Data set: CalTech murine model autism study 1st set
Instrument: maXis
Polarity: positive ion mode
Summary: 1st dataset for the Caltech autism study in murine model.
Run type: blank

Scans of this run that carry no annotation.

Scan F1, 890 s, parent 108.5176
#1 [98.0138:100]
#2 [87.0043:69]
#3 [96.0098:48]
#4 [86.0064:24]
#5 [95.0119:19]
#6 [78.0141:17]
#7 [104.9998:13]
#8 [105.9992:11]
#9 [97.0119:7]
#10 [78.0020:6]
#11 [79.0224:6]
#12 [104.0163:5]
#13 [87.0631:2]
#14 [99.9527:2]

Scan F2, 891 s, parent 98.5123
#1 [96.0097:100]
#2 [87.0046:94]
#3 [97.0099:39]
#4 [88.0053:22]
#5 [95.0094:11]
#6 [86.0066:8]
#7 [90.9480:5]
#8 [77.9990:5]
#9 [88.0254:3]
#10 [78.9979:2]
#11 [90.0088:2]

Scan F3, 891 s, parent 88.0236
#1 [86.0058:100]
#2 [77.9999:11]
#3 [77.0031:8]
#4 [79.0016:6]
#5 [86.0347:5]
#6 [85.0077:4]

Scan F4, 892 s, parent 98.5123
#1 [96.0097:100]
#2 [87.0044:82]
#3 [97.0094:17]
#4 [95.0100:11]
#5 [86.0054:7]
#6 [88.0041:7]
#7 [90.9470:6]
#8 [77.9994:4]

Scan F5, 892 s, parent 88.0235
#1 [86.0064:100]
#2 [78.0003:19]
#3 [79.0220:9]
#4 [74.9383:7]
#5 [76.9989:5]
#6 [85.0056:5]
#7 [86.0453:5]

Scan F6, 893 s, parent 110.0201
#1 [87.0044:100]
#2 [96.0096:81]
#3 [99.0135:39]
#4 [105.0149:10]
#5 [98.0141:6]
#6 [77.9999:6]
#7 [95.0116:5]
#8 [97.0093:4]
#9 [88.0060:4]
#10 [108.0190:4]
#11 [86.0062:3]
#12 [106.0155:3]
#13 [90.9476:3]
#14 [99.9486:3]
#15 [110.0195:2]

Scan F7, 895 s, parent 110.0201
#1 [87.0044:100]
#2 [96.0096:70]
#3 [99.0133:37]
#4 [105.0149:9]
#5 [77.9997:6]
#6 [98.0148:5]
#7 [86.0064:4]
#8 [108.0190:4]
#9 [95.0118:4]
#10 [90.9482:4]
#11 [97.0096:3]
#12 [99.9483:3]
#13 [110.0195:2]

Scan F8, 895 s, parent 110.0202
#1 [87.0046:100]
#2 [96.0097:68]
#3 [99.0133:34]
#4 [105.0148:9]
#5 [77.9999:8]
#6 [98.0149:5]
#7 [108.0185:4]
#8 [86.0068:4]
#9 [99.9479:4]
#10 [97.0102:3]
#11 [90.9480:3]
#12 [95.0118:3]
#13 [110.0203:2]

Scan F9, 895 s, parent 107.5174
#1 [86.0070:100]
#2 [105.9992:55]
#3 [79.0211:53]
#4 [95.0112:43]
#5 [104.9987:39]
#6 [97.9883:32]
#7 [96.0089:14]
#8 [89.9403:12]
#9 [90.9487:12]
#10 [96.9971:10]
#11 [104.0161:10]
#12 [77.0001:10]
#13 [100.9446:10]
#14 [101.9061:9]
#15 [105.8610:8]

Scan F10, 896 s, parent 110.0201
#1 [87.0046:100]
#2 [96.0096:69]
#3 [99.0133:33]
#4 [105.0149:8]
#5 [77.9995:6]
#6 [98.0142:6]
#7 [99.9482:5]
#8 [95.0123:4]
#9 [86.0075:4]
#10 [108.0186:3]
#11 [97.0099:3]
#12 [110.0200:3]
#13 [88.0049:3]
#14 [90.9479:2]

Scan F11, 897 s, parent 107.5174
#1 [105.9988:100]
#2 [79.0211:94]
#3 [86.0073:49]
#4 [95.0103:45]
#5 [105.0029:39]
#6 [87.0049:32]
#7 [97.9863:28]
#8 [90.9469:26]
#9 [88.9528:25]
#10 [96.0079:24]
#11 [97.9508:15]
#12 [104.0133:14]
#13 [89.9408:13]

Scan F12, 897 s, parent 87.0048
#1 [87.0046:100]
#2 [84.9594:7]
#3 [77.9988:3]
#4 [74.9396:3]
#5 [82.9974:2]
#6 [81.9381:2]
#7 [79.0200:1]

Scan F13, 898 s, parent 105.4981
#1 [90.9491:100]
#2 [100.9423:68]
#3 [87.0069:58]
#4 [96.0110:38]
#5 [89.9623:34]
#6 [94.0109:34]
#7 [87.9085:33]
#8 [79.0218:28]
#9 [88.0065:27]
#10 [81.0205:18]

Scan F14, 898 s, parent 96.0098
#1 [87.0051:100]
#2 [96.0098:77]
#3 [86.0069:38]
#4 [90.9485:16]
#5 [78.0005:8]
#6 [79.0221:2]
#7 [88.9540:2]

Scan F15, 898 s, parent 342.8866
#1 [342.8889:100]
#2 [296.8991:77]
#3 [226.8948:64]
#4 [240.9081:55]
#5 [134.9567:48]
#6 [278.8881:35]
#7 [319.9182:34]
#8 [204.8889:33]
#9 [222.8958:29]
#10 [282.8897:25]
#11 [233.8909:22]
#12 [340.8900:20]
#13 [246.8760:18]
#14 [250.8935:17]
#15 [190.8750:17]
#16 [321.9212:17]
#17 [252.9056:17]
#18 [268.9114:16]

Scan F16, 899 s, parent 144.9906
#1 [123.9924:100]
#2 [144.9870:44]
#3 [121.9653:20]
#4 [134.9192:16]
#5 [116.9737:15]
#6 [116.9103:13]
#7 [114.9852:12]
#8 [90.9475:12]
#9 [79.0220:11]
#10 [114.9642:11]
#11 [117.9793:11]
#12 [84.9601:8]
#13 [142.9608:7]
#14 [98.9713:7]
#15 [132.9977:6]
#16 [118.9703:6]
#17 [116.0054:5]
#18 [113.9642:5]

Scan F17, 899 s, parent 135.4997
#1 [123.9921:100]
#2 [79.0220:60]
#3 [90.9485:46]
#4 [99.9482:44]
#5 [116.0062:36]
#6 [125.0120:30]
#7 [117.9580:25]
#8 [119.9336:21]
#9 [133.9952:19]
#10 [87.9079:14]
#11 [123.9637:12]
#12 [108.9592:12]
#13 [126.0086:10]
#14 [74.9376:9]
#15 [122.9922:9]
#16 [124.9928:9]
#17 [88.9151:9]
#18 [100.9454:9]

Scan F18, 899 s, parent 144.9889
#1 [123.9920:100]
#2 [144.9866:54]
#3 [121.9663:26]
#4 [134.9197:21]
#5 [117.9782:13]
#6 [123.9638:9]
#7 [79.0215:9]
#8 [114.9885:9]
#9 [116.9787:8]
#10 [122.9927:8]
#11 [84.9601:8]
#12 [114.9639:7]
#13 [132.9968:7]
#14 [116.0059:7]
#15 [115.9645:6]
#16 [132.9580:6]
#17 [124.9884:5]
#18 [90.9468:5]

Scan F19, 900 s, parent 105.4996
#1 [90.9486:100]
#2 [97.9886:86]
#3 [79.0194:76]
#4 [89.9396:62]
#5 [96.0012:52]
#6 [94.0118:43]
#7 [96.9524:26]

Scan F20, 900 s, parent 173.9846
#1 [173.9826:100]
#2 [125.0100:57]
#3 [146.0080:45]
#4 [150.9739:43]
#5 [132.9595:38]
#6 [155.9750:35]
#7 [129.9945:34]
#8 [159.9685:32]
#9 [142.9628:28]
#10 [84.9601:27]
#11 [168.9819:26]
#12 [90.9472:24]
#13 [116.0031:24]
#14 [143.9957:22]
#15 [111.9853:22]
#16 [153.9585:18]
#17 [134.9585:18]
#18 [113.9651:16]

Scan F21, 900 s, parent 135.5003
#1 [123.9925:100]
#2 [90.9480:29]
#3 [79.0217:28]
#4 [116.0064:27]
#5 [125.0090:23]
#6 [99.9480:17]
#7 [116.9102:10]
#8 [115.9618:9]
#9 [122.9937:8]
#10 [133.9591:8]
#11 [117.9583:7]
#12 [133.9963:6]
#13 [108.9597:6]
#14 [118.9418:6]
#15 [100.9452:5]
#16 [97.9681:4]
#17 [131.9741:4]
#18 [126.0171:4]

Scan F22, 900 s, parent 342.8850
#1 [296.8976:100]
#2 [278.8864:66]
#3 [282.8842:47]
#4 [260.8835:46]
#5 [240.9070:45]
#6 [178.9481:44]
#7 [134.9552:37]
#8 [196.9568:36]
#9 [342.8886:33]
#10 [262.8808:28]
#11 [226.8934:25]
#12 [279.8952:24]
#13 [280.8913:23]
#14 [227.8898:22]
#15 [281.8946:22]
#16 [294.8963:21]
#17 [276.8907:18]
#18 [132.9550:18]

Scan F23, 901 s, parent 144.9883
#1 [123.9916:100]
#2 [124.9898:12]
#3 [134.9186:12]
#4 [114.9863:9]
#5 [121.9676:9]
#6 [125.0098:8]
#7 [132.9972:7]
#8 [123.9644:7]
#9 [122.9939:7]
#10 [90.9468:7]
#11 [79.0218:6]
#12 [116.9716:5]
#13 [116.0040:4]
#14 [118.9678:4]
#15 [84.9603:3]
#16 [117.9804:3]
#17 [100.9422:3]
#18 [114.9640:2]

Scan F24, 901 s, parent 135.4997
#1 [123.9921:100]
#2 [79.0211:45]
#3 [99.9466:38]
#4 [116.0046:34]
#5 [90.9479:32]
#6 [114.9879:22]
#7 [120.9398:19]
#8 [124.9888:16]
#9 [132.9955:14]
#10 [117.9578:12]
#11 [125.0110:12]
#12 [119.9360:12]
#13 [133.9764:11]
#14 [115.9674:11]
#15 [74.9383:10]
#16 [92.0594:10]
#17 [118.0024:10]
#18 [108.9605:9]

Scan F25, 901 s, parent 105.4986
#1 [90.9492:100]
#2 [79.0214:83]
#3 [87.9084:80]
#4 [94.0131:41]
#5 [95.9520:41]
#6 [97.9834:39]
#7 [91.9525:27]
#8 [86.0031:26]
#9 [96.9950:26]

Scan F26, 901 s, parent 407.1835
#1 [407.1864:100]
#2 [161.0915:73]
#3 [336.7989:38]
#4 [163.1087:36]
#5 [114.0539:34]
#6 [326.8153:31]
#7 [344.8798:29]
#8 [354.7993:24]
#9 [282.8788:23]
#10 [318.7939:22]
#11 [144.0665:21]
#12 [143.0798:20]
#13 [359.1307:20]
#14 [342.8881:17]
#15 [381.8057:17]
#16 [293.1364:17]
#17 [143.0656:17]
#18 [246.8032:17]
